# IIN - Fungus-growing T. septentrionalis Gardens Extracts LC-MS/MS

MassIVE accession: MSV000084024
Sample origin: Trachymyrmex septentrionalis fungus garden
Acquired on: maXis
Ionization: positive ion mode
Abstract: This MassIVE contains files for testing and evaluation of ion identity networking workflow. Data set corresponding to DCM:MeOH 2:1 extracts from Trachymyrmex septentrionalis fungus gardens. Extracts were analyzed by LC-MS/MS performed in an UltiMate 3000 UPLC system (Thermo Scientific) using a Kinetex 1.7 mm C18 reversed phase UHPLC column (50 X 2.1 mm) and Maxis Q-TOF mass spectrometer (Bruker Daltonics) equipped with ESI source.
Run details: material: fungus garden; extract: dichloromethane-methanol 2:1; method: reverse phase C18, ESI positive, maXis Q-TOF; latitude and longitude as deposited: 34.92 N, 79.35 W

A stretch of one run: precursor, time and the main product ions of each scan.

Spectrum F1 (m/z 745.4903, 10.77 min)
mid (4-15%)	97.1059 115.0432 117.9711 185.0772 199.0196 234.8221 361.2091 450.2059 475.2975 523.2394 551.4942 573.5749 644.5361 677.5686 743.5955
high (15-50%)	184.0745 449.2011 676.5908 678.5960 743.5327 745.4811
top (above 50% of base peak)	195.0035

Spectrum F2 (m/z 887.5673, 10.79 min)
high (15-50%)	423.1805 491.0314 524.4723 549.2665 559.2913 575.2351 593.2395 608.2636 610.2969 717.4541 805.8741 869.6035 870.5752 882.6774
top (above 50% of base peak)	490.3362 533.2725 592.2870 593.2762 594.2892 609.2763 885.5258 885.6469

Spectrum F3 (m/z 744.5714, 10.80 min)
low (below 4%)	300.1883 325.2840 432.3676 551.5224
mid (4-15%)	124.9443 125.0230 184.0744 198.0806 401.3025 461.3168 468.2044 477.2405 551.4798 552.5133 574.4792 603.5193 678.5810 678.6204
high (15-50%)	449.2041
top (above 50% of base peak)	195.0009 676.5837 677.5909

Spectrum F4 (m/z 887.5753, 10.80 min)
mid (4-15%)	165.0892 261.2160 361.1761 427.2112 518.2558 549.2526 576.2653 579.2465 594.2987 595.2876 609.2832 735.5471 825.5500 870.4917 885.6668
high (15-50%)	575.2621 592.2830 593.2834 594.2679 869.5664
top (above 50% of base peak)	885.5569 887.5667

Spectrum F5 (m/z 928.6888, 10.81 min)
mid (4-15%)	208.9831 290.1559 332.0018 334.1807 554.2628 676.5814 756.4828 798.9977 816.5222 845.0817 861.4006 861.5285 862.4625 908.5257 926.5258 926.6551 927.1691
high (15-50%)	107.0477 861.4679 925.5497 926.5682
top (above 50% of base peak)	928.6809

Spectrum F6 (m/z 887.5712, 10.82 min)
mid (4-15%)	131.0844 146.9811 188.0185 288.0611 293.2773 330.2299 479.2353 487.4712 533.2471 566.3677 579.2759 593.3964 594.2429 761.3881 816.5308 869.5704 884.7342 885.6541
high (15-50%)	592.2692 593.2740 885.5401
top (above 50% of base peak)	887.5768

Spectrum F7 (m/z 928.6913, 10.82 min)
mid (4-15%)	323.1176 414.2533 538.2381 539.2342 543.2286 583.2433 583.3249 605.2596 756.5623
high (15-50%)	186.0546 237.1196 244.1640 361.1548 362.1588 495.2142 628.2795 816.5485 861.4878 896.5390 925.5391 926.6833
top (above 50% of base peak)	928.6920

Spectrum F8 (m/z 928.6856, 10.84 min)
high (15-50%)	218.1169 250.1455 301.2122 356.0706 392.2960 540.2499 683.4260 702.4093 740.4807 759.9908 843.6190 859.0139 861.4690 862.4883 907.5379 908.4990 925.5512 926.5324 926.5732 926.6743
top (above 50% of base peak)	684.2777 685.2800

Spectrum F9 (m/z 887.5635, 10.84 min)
mid (4-15%)	316.9990 423.1013 533.2510 534.2466 543.2358 577.2223 594.2755 596.2739 605.5483 608.2604 609.2647 610.2704 678.4887 727.3995 787.6700 825.5140 826.5329 885.6876
high (15-50%)	592.2625 593.2753
top (above 50% of base peak)	885.5374 887.5659

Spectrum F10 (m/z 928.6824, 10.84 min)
high (15-50%)	179.0657 219.0984 256.1288 293.1616 318.1713 378.1724 431.2247 483.3372 540.2367 580.2182 612.4116 682.2676 683.2771 685.2816 705.0121 756.5194 861.7787 926.5535 926.6885
top (above 50% of base peak)	684.2910 861.4822 925.5405

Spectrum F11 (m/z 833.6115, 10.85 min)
mid (4-15%)	367.2914 628.9459
high (15-50%)	97.0956 137.0587 155.0632 205.1573 261.1498 265.0777 274.0411 299.0576 323.0935 367.1301 416.2337 591.9990 659.4276 709.4650 719.4529 721.4834 767.4730
top (above 50% of base peak)	267.0946 831.5983 833.6132

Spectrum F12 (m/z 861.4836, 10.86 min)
mid (4-15%)	107.0696 115.9587 274.0294 274.0478 288.0551 298.1145 381.1603 452.2206 483.2664 495.4207 568.2449 583.2448 584.2619 589.4713 756.3826 757.9349 794.4728 857.6372 858.3710 859.6705
high (15-50%)	597.4720
top (above 50% of base peak)	861.4740

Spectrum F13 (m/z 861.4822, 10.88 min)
mid (4-15%)	115.9606 169.1108 217.1079 271.1278 301.2116 471.2076 562.1521 581.4875 583.2347 603.3210 605.2427 608.4683 712.2688 720.6488 727.4100 728.4991 833.5514 857.7025 858.5221
high (15-50%)	274.0413 561.2559
top (above 50% of base peak)	861.4775

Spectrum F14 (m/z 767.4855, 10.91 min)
mid (4-15%)	124.1222 129.9915 193.1394 424.2083 525.2734 551.4769
high (15-50%)	120.9685 163.0782 164.0085 409.0228 490.3810 563.4966 573.5211 595.2762 626.5104 630.5041 636.1070 707.4368 728.1144 765.5410
top (above 50% of base peak)	198.9714 767.4763

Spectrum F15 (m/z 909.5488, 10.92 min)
mid (4-15%)	117.9588 184.0798 222.0997 225.0413 298.1456 359.0293 362.1573 418.9897 489.4126 539.2360 575.4891 580.1185 666.4933 734.5064 776.5099 824.9037 839.5903 873.1365 888.5432 892.5498
high (15-50%)	431.0845
top (above 50% of base peak)	909.5487

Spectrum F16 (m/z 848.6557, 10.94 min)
mid (4-15%)	147.0626 266.0359 289.0532 351.2215 391.0557 463.1555 590.5321 682.9875 686.6308 754.1171 764.6511 786.9984 802.8881 845.6627
high (15-50%)	211.1471 274.0473 288.0581 784.4785 845.6198 846.6069 847.1150
top (above 50% of base peak)	848.6552

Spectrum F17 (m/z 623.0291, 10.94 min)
mid (4-15%)	117.9603 123.0052 125.9914 135.1184 330.8422 331.0071 332.0858 347.2096 351.9676 353.9453 393.9721 413.9919 414.9551 415.9862 475.9939 555.2051 558.0093 621.4182
high (15-50%)	455.9817 477.9910
top (above 50% of base peak)	540.0031 623.0301

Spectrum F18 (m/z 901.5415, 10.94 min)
mid (4-15%)	205.1322 237.1448 355.0697 519.2420 531.2367 559.2402 561.2375 575.2641 593.2707 643.3168 851.5215 867.5355 872.5615 883.5991 884.5390 886.5646 898.5651
high (15-50%)	591.2645 592.2552 661.2957 883.5414
top (above 50% of base peak)	901.5443

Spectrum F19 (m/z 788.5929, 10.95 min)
mid (4-15%)	108.0503 244.1452 298.1963 310.2343 317.2433 337.1351 374.1786 418.2640 438.2155 461.2174 533.2474 563.4341 719.6834 784.4005
high (15-50%)	105.0700 184.0734 722.6130 785.5072 786.0250 786.5074
top (above 50% of base peak)	720.6061 721.6130

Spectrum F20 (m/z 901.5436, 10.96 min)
mid (4-15%)	128.9479 158.1143 164.0720 288.0618 531.2354 559.2184 593.2757 823.5159 843.1321 870.5473 884.5287 898.5742 898.7836
high (15-50%)	353.3098 519.2381 575.2558 592.2606 661.2896 883.5308 884.4451
top (above 50% of base peak)	591.2535 901.5328

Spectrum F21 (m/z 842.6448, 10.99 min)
mid (4-15%)	135.1183 149.0426 282.0998 292.1782 303.1915 323.2800 365.1943 381.2527 419.2753 508.4151 577.5290 613.4594 614.4906 730.5181 734.5196 742.5269 778.5105 839.0745 839.4772 839.5950 840.6615
top (above 50% of base peak)	842.6406

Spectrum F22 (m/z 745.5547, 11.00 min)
low (below 4%)	449.3130 450.2034 551.4559 552.5140 611.0916 684.5586 741.4423
mid (4-15%)	176.9901 184.0744 390.1312 409.1723 449.2045 477.2357 521.3021 521.4449 551.5092 633.4283 634.4417 635.4470 742.4659
top (above 50% of base peak)	195.0017 745.5594

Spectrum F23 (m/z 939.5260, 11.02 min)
mid (4-15%)	536.2792 539.2071 573.2122 585.2289 599.2158 617.2562 639.1784 747.4866 836.4962 905.5351 935.7380 937.6145
high (15-50%)	492.2502 513.2158 529.1930 536.2371 661.2332 814.5526 815.5380 835.5291
top (above 50% of base peak)	535.2363 813.5418

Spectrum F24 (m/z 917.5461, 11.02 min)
mid (4-15%)	170.8526 379.3619 423.1844 536.2389 553.2418 591.2632 595.2776 612.2123 814.2527 861.4642 890.5414 900.5259
high (15-50%)	517.2216 535.2460 552.2394 579.2172 611.2676 621.2253 899.5469 917.5543
top (above 50% of base peak)	639.2400 640.2486

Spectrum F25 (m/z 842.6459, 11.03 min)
low (below 4%)	156.0764 243.0644 337.2283 732.5215
mid (4-15%)	95.0829 253.0641 339.1705 352.2052 511.1462 565.2095 568.4127 595.1060 613.4777 619.4103 727.4117 728.4988 730.5151 731.5250 741.5317 815.5117
high (15-50%)	840.6302
top (above 50% of base peak)	842.6490

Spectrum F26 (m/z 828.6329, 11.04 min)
mid (4-15%)	167.9790 207.0306 221.0805 222.1692 223.1314 241.1731 262.2521 281.0933 348.1336 481.3438 589.5156 608.3966 695.6838
high (15-50%)	135.1092 152.1206 237.1082 239.0982 248.1095 576.4447 732.5847
top (above 50% of base peak)	391.2777 828.6294

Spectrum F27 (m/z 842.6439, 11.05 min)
low (below 4%)	261.1418 460.0602 554.4014 567.2316 691.9689 709.5333 840.0225
mid (4-15%)	158.0164 279.0850 369.2193 389.7686 477.3008 613.4902 614.4805 619.3799 727.4374 728.4982 730.5170 731.5206 840.5175
high (15-50%)	840.6229
top (above 50% of base peak)	842.6475

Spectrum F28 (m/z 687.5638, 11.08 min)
mid (4-15%)	213.0759 250.0913 269.1178 279.2010 368.2804 478.9951 684.7062
high (15-50%)	116.0734 120.9655 300.2777 375.2729 409.3366 420.0120 572.5208 573.4734 574.4978 622.3880 669.5549 685.4273 685.6320
top (above 50% of base peak)	137.0668 687.5716

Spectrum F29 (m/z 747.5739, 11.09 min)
low (below 4%)	333.2159 409.1829 477.2428 477.3222 505.3230 521.3080 522.3621 523.3145 524.3365 551.5056 552.5212 633.4418 634.4336 744.8351
mid (4-15%)	184.0748 449.1959 636.4484 745.4777 745.5565
high (15-50%)	195.0024 635.4530
top (above 50% of base peak)	747.5751

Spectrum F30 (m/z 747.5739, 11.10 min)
low (below 4%)	107.0466 124.9979 179.0706 263.2339 393.1887 401.3073 449.2023 505.3071 523.3330 524.3205 633.4236 634.1741 638.4571 744.4917
mid (4-15%)	184.0719 551.5055 636.4501 745.4704 745.5552
high (15-50%)	195.0034 635.4516
top (above 50% of base peak)	747.5699
